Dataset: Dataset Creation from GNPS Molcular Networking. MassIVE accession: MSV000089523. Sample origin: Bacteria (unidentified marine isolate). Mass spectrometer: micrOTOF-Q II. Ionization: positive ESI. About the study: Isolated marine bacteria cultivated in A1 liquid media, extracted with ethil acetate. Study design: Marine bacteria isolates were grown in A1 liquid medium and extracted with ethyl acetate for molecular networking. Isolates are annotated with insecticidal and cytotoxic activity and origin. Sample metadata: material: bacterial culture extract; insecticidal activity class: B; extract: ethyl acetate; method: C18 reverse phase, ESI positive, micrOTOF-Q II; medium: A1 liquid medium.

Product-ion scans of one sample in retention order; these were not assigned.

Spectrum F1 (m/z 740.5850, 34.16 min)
89.053 6
95.078 7
117.085 9
189.060 7
255.239 12
256.231 11
283.165 6
297.283 7
309.276 9
312.294 8
320.265 8
343.272 15
345.743 8
347.211 9
365.310 8
379.283 9
389.270 7
407.325 8
459.284 21
460.262 8
651.399 6
679.470 9
723.551 41
724.556 16
725.562 13
737.589 28
738.571 16
740.589 100

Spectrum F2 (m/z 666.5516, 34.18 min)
129.086 8
141.065 8
145.123 100
146.130 22
269.212 10
271.146 11
272.200 9
289.237 66
290.218 18
292.215 10
301.217 9
311.297 68
320.219 9
361.271 17
429.274 11
433.349 16
442.297 9
447.309 11
474.321 11
505.410 22
563.350 12
609.304 8
633.477 8
649.533 31
650.536 17
652.406 9
653.511 11
664.502 13

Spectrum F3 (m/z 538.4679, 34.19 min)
131.101 9
257.258 3
282.281 7
315.289 100
316.294 17
327.203 4
373.334 8
374.332 5
536.606 9
538.468 78

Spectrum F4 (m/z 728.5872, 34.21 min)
101.056 1
117.115 1
122.063 1
291.739 1
295.150 1
301.271 10
302.268 1
309.278 1
311.293 2
312.296 2
316.740 1
345.737 2
361.725 1
367.225 1
407.330 4
447.360 3
448.361 1
459.307 1
465.443 1
473.320 1
475.316 1
505.394 2
685.425 3
711.571 2
725.579 2
726.075 1
726.587 4
728.585 100

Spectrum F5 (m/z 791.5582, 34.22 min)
130.160 91
131.069 22
133.086 38
265.175 28
274.178 25
282.183 32
295.690 49
298.767 24
302.840 25
309.182 27
311.703 22
355.785 42
356.241 23
365.319 22
377.813 80
378.919 32
380.275 29
385.376 59
394.233 25
494.327 29
520.308 26
529.368 22
605.519 35
657.398 42
676.438 23
783.019 100
784.048 48
785.516 27

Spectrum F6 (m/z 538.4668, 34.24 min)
131.108 12
257.244 9
275.251 4
315.290 96
316.290 21
317.296 4
327.193 3
373.328 14
374.325 5
536.610 3
538.468 100

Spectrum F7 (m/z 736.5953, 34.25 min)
109.114 2
133.089 2
255.229 19
256.236 4
258.186 3
277.219 1
287.167 2
295.198 1
298.735 1
309.204 1
313.739 2
320.748 2
325.309 1
331.226 1
339.222 1
343.271 2
396.267 2
483.348 1
539.893 1
577.846 1
719.595 2
723.573 1
732.617 1
733.533 27
733.780 2
734.326 3
734.546 38
736.588 100

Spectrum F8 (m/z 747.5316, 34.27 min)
133.088 12
254.135 8
265.178 9
274.177 10
293.198 9
295.694 15
309.188 12
318.186 7
325.268 12
333.192 8
336.235 10
341.336 21
342.337 8
355.804 14
358.272 7
377.231 9
378.282 11
385.376 12
397.233 10
399.812 9
402.282 10
421.832 7
612.862 9
739.010 32
739.519 35
744.567 12
745.560 34
747.525 100

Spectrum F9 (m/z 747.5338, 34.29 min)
111.114 12
117.091 21
133.083 53
265.169 10
274.181 9
295.679 10
297.307 16
298.170 12
298.318 9
309.203 17
317.698 15
341.346 40
355.790 24
377.212 15
385.363 29
397.237 10
400.317 15
485.312 9
701.375 9
727.557 12
739.020 61
739.515 38
740.008 19
740.508 16
741.491 17
744.570 28
745.566 46
747.534 100

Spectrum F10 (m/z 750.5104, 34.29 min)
133.080 25
265.170 18
295.693 23
309.188 12
336.252 11
336.764 16
341.339 21
342.348 12
349.259 14
358.267 21
369.370 19
377.203 15
377.814 14
385.363 32
386.376 17
387.371 12
399.825 14
421.243 12
613.380 14
739.034 13
739.513 30
740.006 16
741.518 21
742.519 21
747.517 61
748.020 74
748.532 35
750.510 100

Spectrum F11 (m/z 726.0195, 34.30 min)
133.086 8
251.750 6
295.703 6
297.295 14
298.172 8
301.273 37
309.197 7
311.293 100
312.298 24
333.181 6
335.258 6
341.339 16
342.329 9
355.777 8
358.273 6
358.763 6
377.216 8
377.789 8
385.374 10
386.367 5
389.319 6
397.238 6
399.812 11
447.364 20
711.562 5
717.013 6
723.491 8
723.637 6

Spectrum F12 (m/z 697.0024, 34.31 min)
95.083 20
109.096 21
117.085 30
262.193 26
273.182 46
274.181 22
291.221 69
302.201 63
309.274 63
331.208 26
338.233 23
349.253 43
389.255 50
407.305 35
445.285 27
447.293 100
448.288 30
488.333 24
505.325 50
545.363 26
563.385 36
564.373 37
598.456 21
621.406 68
622.413 39
679.470 36
683.539 29
694.594 21

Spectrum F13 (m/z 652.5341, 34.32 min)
89.051 14
117.083 13
130.154 42
177.104 13
278.712 11
287.247 12
309.282 30
310.283 20
311.288 19
323.199 13
325.293 15
328.195 14
353.232 42
371.235 38
439.337 16
453.360 11
461.258 12
463.329 13
510.310 13
529.435 18
589.469 13
597.405 12
635.514 83
636.564 32
637.506 22
639.516 12
650.507 19
652.525 100

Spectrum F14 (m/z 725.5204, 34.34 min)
115.073 12
117.085 15
133.085 19
265.165 10
274.183 7
295.684 12
309.190 14
311.291 100
312.296 20
341.343 33
342.342 15
353.213 12
355.787 13
358.268 7
377.220 8
380.272 8
385.370 28
386.373 12
397.256 10
399.807 12
447.362 10
561.468 8
590.856 14
717.007 41
717.503 21
718.006 15
720.005 11
722.486 7

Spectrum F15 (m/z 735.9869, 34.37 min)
89.054 7
123.150 4
133.082 13
255.238 22
256.226 8
261.204 4
262.125 7
265.157 5
284.241 5
297.301 5
302.198 4
309.208 4
313.748 6
314.231 4
316.221 5
343.771 4
385.372 4
389.213 5
436.287 4
437.193 5
442.263 5
526.335 4
639.414 4
719.557 7
727.470 6
730.069 4
733.542 100
733.992 4

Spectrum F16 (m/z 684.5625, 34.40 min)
113.051 1
265.205 2
282.271 2
293.187 2
295.692 1
300.298 2
301.271 8
305.222 2
309.283 3
312.296 2
314.237 2
318.191 1
341.325 1
346.291 1
360.253 2
363.300 2
403.345 4
404.333 2
461.386 2
491.415 1
513.608 1
666.627 4
667.640 6
668.539 1
673.478 2
682.437 1
682.544 1
684.558 100

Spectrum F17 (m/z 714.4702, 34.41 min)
117.088 41
262.128 93
269.700 39
273.186 51
292.226 34
294.270 48
305.168 36
307.250 36
309.183 88
323.236 49
331.109 39
331.225 58
341.328 66
350.276 53
353.200 54
358.269 35
366.746 39
371.149 93
372.193 41
375.744 37
385.368 37
415.792 43
563.370 44
583.438 35
662.412 44
679.432 35
705.425 53
712.526 100

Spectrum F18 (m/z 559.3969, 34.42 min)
102.126 6
115.989 2
130.167 3
135.124 3
259.077 3
298.119 2
301.248 3
323.060 3
325.084 2
326.945 2
341.051 2
343.142 2
372.242 2
391.349 2
408.041 2
423.307 5
426.144 3
464.824 2
505.107 3
506.589 2
518.421 2
539.414 5
540.381 2
554.345 2
556.577 5
557.435 30
557.646 3
559.395 100

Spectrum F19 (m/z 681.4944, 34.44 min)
97.095 23
133.084 41
254.146 21
257.261 14
265.171 27
276.151 21
309.191 15
311.291 100
312.300 29
317.716 17
327.202 16
338.234 14
341.345 70
342.340 26
345.290 20
353.212 25
355.787 20
377.804 15
385.366 62
403.340 25
415.253 14
666.630 17
667.539 27
672.984 24
673.484 24
673.969 18
679.420 18
681.490 43

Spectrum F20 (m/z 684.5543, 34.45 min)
117.087 2
133.084 3
257.241 3
276.161 3
301.268 5
314.734 2
325.259 2
333.780 2
336.254 2
341.342 2
345.309 2
358.287 2
363.318 4
378.293 3
380.791 2
385.367 3
397.240 2
403.345 3
404.338 2
549.311 2
666.639 2
667.638 3
675.444 3
675.964 2
681.476 2
681.989 4
682.545 2
684.558 100

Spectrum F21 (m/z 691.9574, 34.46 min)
115.072 3
262.191 4
270.710 3
291.218 6
291.728 3
300.219 5
309.218 5
407.309 5
465.332 5
689.518 100
689.746 4

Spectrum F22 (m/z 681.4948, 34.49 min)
117.090 52
133.082 79
276.152 45
283.174 34
295.696 30
297.307 44
301.271 29
309.194 32
311.294 90
312.298 23
333.187 36
333.784 25
341.341 82
342.344 32
353.216 24
355.785 47
356.297 25
377.208 27
385.364 74
403.337 42
538.323 30
546.833 22
672.977 80
673.474 82
673.964 39
675.478 28
679.452 25
681.495 100

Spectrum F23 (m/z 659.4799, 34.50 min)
113.056 22
117.085 28
133.086 35
265.164 35
274.172 29
283.169 24
283.262 28
309.187 24
317.696 25
327.200 30
341.336 95
342.200 30
342.344 35
353.213 84
377.220 29
385.361 100
386.369 33
397.240 24
459.279 62
525.335 30
608.385 25
623.496 23
638.590 24
650.966 45
651.483 27
652.450 40
653.939 25
657.534 55

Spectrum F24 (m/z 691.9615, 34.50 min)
117.086 4
262.192 4
341.336 5
385.349 3
407.293 4
425.314 3
689.515 100
689.721 3

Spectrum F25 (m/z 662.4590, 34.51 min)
117.088 40
133.084 100
270.719 31
276.155 83
307.268 34
314.239 81
314.737 43
327.197 52
333.189 47
341.339 43
342.335 42
353.223 49
356.305 30
377.209 77
385.368 99
421.242 69
437.240 31
457.298 32
459.279 31
499.375 30
527.307 67
527.795 59
553.286 29
651.443 85
652.424 45
653.936 48
657.368 39
659.980 85

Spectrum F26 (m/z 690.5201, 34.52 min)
117.092 2
133.098 4
134.077 2
255.175 2
262.196 2
265.166 3
284.141 2
291.214 2
299.728 2
309.227 3
313.749 2
327.240 3
338.244 2
341.341 4
353.324 2
389.250 2
407.293 2
456.280 2
503.304 4
506.333 3
557.301 3
558.409 3
599.401 2
655.320 2
683.936 2
686.003 3
688.524 9
690.524 100

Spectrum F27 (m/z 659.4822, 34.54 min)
89.055 36
97.095 44
111.108 38
117.091 50
133.083 100
265.167 41
276.151 27
297.312 44
309.188 41
314.235 41
327.210 33
336.262 31
341.339 92
342.350 24
353.224 34
355.781 65
377.203 28
377.800 35
385.363 70
386.363 28
459.270 27
503.308 24
635.388 27
650.964 88
651.460 64
653.955 49
657.367 28
659.476 58

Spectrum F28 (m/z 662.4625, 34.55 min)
117.086 26
133.082 51
254.139 61
265.163 36
276.153 38
297.330 34
314.254 27
333.189 56
341.341 100
358.260 38
377.215 69
385.365 66
386.372 22
413.277 21
421.239 21
527.306 29
547.351 20
650.958 29
653.426 26
654.425 28
657.375 26
659.471 20
659.983 40

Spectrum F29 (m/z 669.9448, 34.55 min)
133.079 64
235.211 40
259.146 42
273.183 48
276.156 39
283.245 100
284.140 53
297.182 47
301.190 40
303.206 39
309.204 40
312.294 70
325.309 92
327.217 38
328.737 63
341.266 93
341.390 62
343.317 43
368.866 40
385.362 71
386.388 48
388.259 41
397.235 46
459.276 40
653.252 42
661.441 87
667.438 39
667.675 48

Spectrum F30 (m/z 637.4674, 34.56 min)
97.094 80
117.095 37
130.159 46
133.090 61
265.166 34
276.157 38
287.278 31
295.684 37
297.317 40
309.199 35
311.288 35
320.177 33
341.349 88
353.224 31
355.802 33
385.241 30
385.363 100
386.377 52
397.240 39
441.266 42
447.403 36
458.302 42
573.375 30
621.504 76
623.504 77
629.444 31
629.573 38
635.405 45

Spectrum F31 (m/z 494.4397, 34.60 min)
97.097 8
111.120 4
113.128 4
125.132 4
285.277 28
329.302 100
330.304 14
331.313 3
347.313 4
387.347 18
463.386 5
477.429 6
494.439 41

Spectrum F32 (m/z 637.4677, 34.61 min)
117.085 21
133.086 62
265.161 35
276.157 20
309.193 32
314.245 21
327.198 23
336.250 21
341.341 100
348.228 18
353.222 41
355.802 31
375.197 18
377.209 24
385.367 54
421.236 26
485.300 20
491.434 21
494.294 29
502.801 31
505.284 24
613.340 27
628.945 23
629.485 20
629.956 20
631.434 22
635.397 33
637.476 36

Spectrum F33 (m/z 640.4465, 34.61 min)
89.057 31
117.089 45
133.082 60
254.144 40
296.178 26
298.158 28
314.246 37
333.188 46
336.257 35
341.340 100
342.338 30
353.220 39
377.225 52
385.369 61
386.375 47
399.821 27
419.224 30
421.237 31
465.264 26
502.819 40
505.286 25
507.265 28
628.949 38
629.946 36
631.443 40
637.516 36
638.547 26

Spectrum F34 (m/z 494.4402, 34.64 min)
97.098 8
111.116 13
117.090 10
127.141 3
130.039 5
133.086 3
141.162 3
285.275 30
286.277 5
329.305 100
330.310 21
387.342 23
388.357 3
477.418 4
494.439 43

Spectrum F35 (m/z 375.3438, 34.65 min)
102.124 43
297.225 25
308.736 19
315.131 16
346.245 59
373.184 41
373.715 12
375.347 100

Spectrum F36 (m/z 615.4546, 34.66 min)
111.116 30
117.085 49
133.079 71
297.320 36
309.190 50
333.194 38
341.347 93
342.343 31
353.218 71
354.221 27
355.785 27
356.293 81
358.260 26
371.204 28
377.214 86
385.385 58
386.372 35
415.260 77
419.235 28
421.245 100
459.270 38
529.315 46
557.433 31
569.298 31
597.489 28
607.410 28
609.915 32
613.422 58

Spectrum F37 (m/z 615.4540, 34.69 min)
95.082 18
133.084 53
265.168 31
292.234 21
296.190 19
303.755 18
327.192 29
333.183 37
341.341 100
353.219 53
355.212 19
377.211 19
385.363 71
386.368 18
395.217 21
397.245 32
415.246 35
419.219 23
421.247 32
447.403 31
472.293 33
472.782 17
481.283 19
529.315 20
608.387 21
613.343 32

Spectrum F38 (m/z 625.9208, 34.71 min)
117.088 57
133.085 94
269.211 29
283.251 26
284.261 39
286.700 27
309.207 31
315.731 27
341.336 82
342.386 28
350.180 26
362.181 28
397.237 26
411.354 26
416.238 26
418.252 54
474.347 35
485.332 65
567.270 27
585.289 27
586.420 100
597.886 28
609.490 43
617.405 51
617.892 29
621.415 27
623.376 31
623.521 32

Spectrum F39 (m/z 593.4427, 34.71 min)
89.058 36
97.113 21
133.083 36
263.148 31
265.175 35
309.191 100
310.178 26
310.293 28
313.314 27
315.172 33
327.182 27
329.299 28
333.183 42
341.341 93
347.181 29
361.206 26
377.218 56
378.215 33
385.368 89
393.199 26
397.230 24
449.354 24
485.362 35
503.284 32
569.308 22
579.478 53
591.362 30
593.447 44

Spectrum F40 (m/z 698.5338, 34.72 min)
103.036 8
117.088 14
264.173 6
273.182 22
302.203 11
302.712 6
307.269 6
313.278 7
331.208 9
363.305 5
389.247 23
390.247 8
429.289 5
447.291 25
503.314 11
505.341 25
545.384 5
563.375 24
619.406 5
621.412 21
622.429 6
679.470 13
680.479 6
683.539 9
684.526 5
696.551 9
696.990 7
698.527 100

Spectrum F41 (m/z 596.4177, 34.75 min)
97.099 32
117.092 35
133.095 38
276.153 45
283.169 29
289.156 30
297.313 41
309.209 25
333.185 53
336.254 34
336.754 24
341.332 100
354.242 24
377.211 56
385.364 72
386.382 24
421.236 60
443.300 29
450.782 29
458.787 22
492.415 23
557.421 23
561.323 25
569.304 38
579.488 26

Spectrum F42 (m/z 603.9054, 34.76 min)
97.060 34
117.092 20
133.082 17
262.119 21
264.120 17
283.177 16
284.153 40
297.303 30
306.116 16
311.294 14
314.240 15
315.148 14
315.284 16
323.324 16
329.196 16
341.327 36
351.094 16
353.233 26
362.191 21
363.186 19
397.235 22
447.242 18
464.371 20
519.798 16
531.375 16
573.360 16
584.446 15
601.466 100

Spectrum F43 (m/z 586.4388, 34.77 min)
98.058 6
109.106 6
130.157 19
131.160 6
265.191 10
269.251 10
283.172 10
283.263 8
286.073 6
291.235 6
305.209 6
306.123 34
307.116 9
308.206 10
327.345 6
362.184 17
371.214 14
381.043 6
418.240 13
442.305 8
457.345 6
474.291 19
475.313 20
500.385 7
530.370 45
531.378 27
583.450 10
586.435 100

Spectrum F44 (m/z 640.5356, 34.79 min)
254.190 1
265.167 1
283.185 1
292.229 2
301.272 31
302.275 5
314.230 2
319.281 3
333.198 1
341.347 2
345.209 1
359.312 7
361.312 1
371.231 1
377.209 2
383.247 1
385.359 1
417.356 3
418.360 1
419.236 1
507.275 1
508.069 1
623.504 4
631.429 1
638.512 4
640.532 100

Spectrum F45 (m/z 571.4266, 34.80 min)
89.054 65
131.066 23
133.078 68
134.085 31
283.177 30
309.192 91
327.194 38
334.185 30
337.224 27
341.336 100
349.178 28
353.215 55
355.228 28
371.224 32
377.206 25
384.234 25
391.192 24
397.248 47
421.237 24
441.285 23
465.256 26
499.361 35
503.310 54
547.317 26
548.330 24
564.362 29
569.327 73
569.484 35

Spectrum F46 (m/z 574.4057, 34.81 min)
97.095 56
133.100 47
265.182 40
290.153 39
314.227 61
314.751 82
336.746 46
341.335 93
371.230 64
377.218 98
385.359 54
397.238 40
419.215 78
421.240 100
422.228 39
435.210 67
439.236 51
440.243 40
464.365 41
481.265 45
513.361 73
557.412 65
569.316 82
574.409 56

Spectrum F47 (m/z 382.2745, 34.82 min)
99.021 6
105.065 1
105.124 1
115.051 1
126.037 20
127.036 3
128.076 1
161.961 2
194.055 1
269.221 1
319.029 1
328.075 1
363.310 1
364.293 1
367.184 1
380.088 1
380.221 1
380.322 2
382.275 100

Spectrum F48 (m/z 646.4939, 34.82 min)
273.178 2
277.277 2
283.269 3
302.343 2
303.701 2
328.208 2
374.244 2
407.187 2
420.272 2
430.323 2
441.301 2
445.346 2
459.274 2
460.927 2
536.180 2
562.840 2
583.343 2
608.379 3
609.390 2
611.496 2
626.426 2
628.431 2
643.469 2
644.235 2
644.478 4
644.630 2
644.969 3
646.491 100

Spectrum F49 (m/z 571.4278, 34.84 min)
117.089 42
133.086 93
177.114 44
254.145 32
283.165 24
309.186 71
327.200 44
336.254 24
341.338 100
353.216 27
371.220 30
377.209 35
385.252 28
385.359 30
386.361 35
397.237 46
399.263 25
421.236 82
428.749 25
429.257 25
443.303 28
459.271 28
503.305 34
547.333 42
564.347 29
565.369 33
569.307 96
571.428 36

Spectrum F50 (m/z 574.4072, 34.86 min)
89.055 34
133.086 85
265.183 42
297.309 43
341.336 60
353.212 38
372.233 27
377.213 100
397.227 58
398.255 29
421.240 60
428.257 42
428.756 49
441.250 41
460.281 32
471.329 39
481.249 27
499.363 31
525.283 54
547.314 29
557.386 38
569.304 86
570.320 39
572.573 28

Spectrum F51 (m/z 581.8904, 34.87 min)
130.158 10
266.255 11
275.252 10
283.159 8
283.301 8
294.214 8
297.285 9
325.387 8
327.214 10
327.380 8
371.274 9
385.362 11
411.411 7
435.204 7
441.324 19
441.437 7
447.234 17
453.262 10
523.483 7
541.248 16
567.447 8
578.648 16
578.812 9
579.075 7
579.359 7
579.658 100
580.363 12
